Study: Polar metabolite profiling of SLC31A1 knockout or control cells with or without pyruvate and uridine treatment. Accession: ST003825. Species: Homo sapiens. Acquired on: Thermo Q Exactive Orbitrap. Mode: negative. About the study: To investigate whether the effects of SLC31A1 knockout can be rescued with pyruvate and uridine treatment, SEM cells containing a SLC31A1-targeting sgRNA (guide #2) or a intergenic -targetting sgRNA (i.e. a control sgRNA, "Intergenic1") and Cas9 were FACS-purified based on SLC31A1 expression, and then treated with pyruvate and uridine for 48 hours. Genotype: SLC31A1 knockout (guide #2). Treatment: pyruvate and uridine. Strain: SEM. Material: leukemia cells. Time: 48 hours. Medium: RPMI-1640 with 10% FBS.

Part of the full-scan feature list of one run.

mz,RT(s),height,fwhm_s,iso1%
443.014,588,4.3e5,12,16
217.036,588,4.0e5,21,-
425.004,588,3.9e5,7,-
364.057,588,2.8e5,4,-
129.014,588,2.5e5,6,-
129.024,588,2.3e5,6,-
495.080,588,2.2e5,18,-
147.077,588,1.9e5,13,-
441.049,588,1.8e5,16,-
158.925,588,1.4e5,13,-
801.120,588,1.4e5,6,-
504.009,588,1.4e5,9,-
602.135,588,1.3e5,15,-
423.115,588,1.1e5,21,-
377.054,588,1.1e5,4,-
494.083,588,8.1e4,19,-
446.075,588,7.8e4,12,-
259.023,588,7.6e4,6,-
433.062,588,7.5e4,6,-
115.076,588,7.1e4,7,-
640.030,590,1.7e5,12,23
303.053,590,1.5e5,6,-
658.036,590,9.7e4,15,-
617.033,590,7.2e4,9,-
177.004,590,1.2e5,27,-
481.039,590,1.2e5,12,-
146.025,590,1.1e5,6,-
335.976,590,1.0e5,21,-
345.083,590,9.8e4,12,-
100.988,590,9.1e4,15,-
343.030,590,9.0e4,18,-
346.057,591,1.1e6,12,-
134.047,591,7.7e5,18,-
78.959,591,4.7e5,18,-
130.999,591,4.3e5,24,-
228.052,591,3.9e5,15,-
853.059,591,3.8e5,13,37
98.025,591,3.2e5,94,-
515.056,591,3.1e5,10,22
290.968,591,3.0e5,11,-
78.957,591,3.0e5,15,-
533.066,591,2.8e5,10,18
466.002,591,2.2e5,13,-
217.016,591,2.2e5,15,-
208.047,591,2.1e5,18,-
318.095,591,1.8e5,11,-
172.958,591,1.0e5,6,-
231.015,591,7.9e4,10,-
325.033,591,7.8e4,9,-
73.029,593,5.1e5,15,-
447.991,593,4.0e5,15,25
191.011,593,3.3e5,10,-
177.041,593,2.9e5,19,-
347.060,593,1.7e5,10,-
140.983,593,1.3e5,15,-
154.981,593,1.2e5,10,-
94.030,593,1.1e5,10,-
242.176,593,9.6e4,21,-
112.004,593,8.6e4,27,-
331.031,594,1.2e5,12,-
245.972,594,1.0e6,13,8
381.049,594,8.1e5,3,-
453.089,594,6.6e5,16,15
147.035,594,4.3e5,13,-
303.036,594,4.2e5,18,-
578.961,594,4.0e5,19,-
131.024,594,3.1e5,22,-
152.981,594,2.6e5,24,-
353.054,594,2.1e5,3,-
146.983,594,2.1e5,6,-
346.047,594,2.0e5,10,-
103.040,594,1.7e5,12,-
368.009,594,1.7e5,10,-
380.052,594,1.7e5,4,-
366.057,594,1.6e5,3,-
147.038,594,1.4e5,6,-
190.950,594,1.3e5,6,-
559.098,594,1.2e5,10,-
199.025,594,1.2e5,6,-
461.025,594,1.1e5,15,-
505.065,594,1.1e5,6,-
230.067,594,1.1e5,13,-
313.044,594,1.0e5,10,-
153.019,594,1.0e5,7,-
319.048,594,1.0e5,3,-
140.035,594,9.9e4,42,-
541.085,594,8.9e4,10,-
483.079,594,8.9e4,7,-
294.050,594,8.6e4,9,-
315.036,594,8.3e4,10,-
519.100,594,7.6e4,4,-
338.073,596,9.1e4,4,-
601.074,596,8.0e4,6,-
111.020,596,1.7e5,59,-
249.025,596,1.3e5,18,-
379.966,596,1.1e5,18,-
125.995,596,8.8e4,6,-
580.959,596,8.3e4,19,-
197.913,596,8.1e4,9,-
513.091,596,7.9e4,22,-
96.977,597,2.0e5,90,-
147.078,597,1.3e5,9,-
579.963,597,1.0e5,22,-
160.025,597,9.4e4,21,-
156.030,597,8.5e4,6,-
321.065,597,8.0e4,21,-
449.074,597,7.6e4,12,-
231.051,599,1.3e6,12,10
397.044,599,7.8e4,10,-
406.032,599,6.5e5,9,-
440.999,599,2.4e5,8,20
531.050,599,2.2e5,10,-
153.990,599,1.7e5,32,-
377.035,599,1.1e5,10,-
343.078,599,1.0e5,18,-
144.030,599,1.0e5,35,-
293.176,599,9.9e4,7,-
600.120,599,9.0e4,9,-
253.050,599,8.4e4,7,-
458.903,599,8.1e4,12,-
168.013,599,7.1e4,6,-
424.043,600,9.2e5,8,-
417.053,600,5.5e5,10,14
283.264,600,2.7e5,368,-
202.072,600,1.9e5,19,-
613.144,600,1.9e5,11,24
283.067,600,1.3e5,19,-
121.041,600,1.3e5,138,-
362.042,600,1.2e5,10,-
185.112,600,9.2e4,26,-
400.045,600,9.2e4,12,-
156.996,600,7.9e4,7,-
512.089,600,7.8e4,18,-
142.051,600,7.5e4,9,-
582.109,600,7.2e4,9,-
168.984,600,7.2e4,10,-
320.063,602,4.4e5,24,-
351.038,602,1.3e5,6,-
656.025,602,1.2e5,15,27
201.004,602,8.9e5,19,-
257.982,602,5.1e5,3,-
276.073,602,2.6e5,3,-
118.998,602,2.5e5,7,-
175.033,602,2.0e5,13,-
189.021,602,1.4e5,18,-
338.073,602,1.3e5,6,12
138.986,602,1.3e5,9,-
421.024,602,1.2e5,15,-
171.139,602,1.2e5,33,-
123.056,602,1.1e5,16,-
258.062,602,1.1e5,3,-
84.009,602,1.1e5,25,-
118.051,602,1.0e5,14,-
120.999,602,1.0e5,21,-
154.047,602,8.6e4,7,-
129.056,602,8.1e4,21,-
259.985,602,7.9e4,4,-
399.042,603,6.9e5,10,-
228.997,603,4.4e5,17,9
426.040,603,3.6e5,9,-
342.077,603,3.6e5,29,-
634.047,603,3.5e5,13,21
438.982,603,2.3e5,7,18
479.085,603,1.8e5,21,-
456.993,603,1.7e5,9,24
755.081,603,1.6e5,10,-
233.011,603,1.3e5,11,-
152.035,603,1.2e5,19,-
598.104,603,1.2e5,11,35
124.040,603,9.1e4,21,-
549.094,603,8.9e4,17,-
125.995,603,8.6e4,6,-
380.036,603,8.3e4,4,-
289.068,605,7.3e4,11,-
170.046,605,8.0e4,14,-
94.030,605,7.2e4,20,-
437.019,606,6.1e5,12,14
197.995,606,1.6e5,11,-
154.005,606,1.4e5,7,-
452.993,606,1.1e5,9,-
310.989,606,9.3e4,14,-
459.002,606,9.3e4,9,-
381.049,608,5.3e5,3,-
385.063,608,3.4e5,3,-
353.054,608,9.7e4,5,-
251.041,608,1.8e5,35,-
246.062,608,1.3e5,12,-
146.025,608,1.1e5,20,-
170.010,608,1.1e5,15,-
227.202,608,8.8e4,3,-
197.996,609,2.0e5,23,-
347.041,609,1.4e5,11,-
275.125,609,1.4e5,11,-
455.086,609,1.4e5,9,12
75.007,609,9.9e4,8,-
232.046,609,9.2e4,14,-
325.078,609,8.6e4,9,-
223.025,609,8.1e4,15,-
189.041,609,8.0e4,18,-
113.036,609,7.3e4,9,-
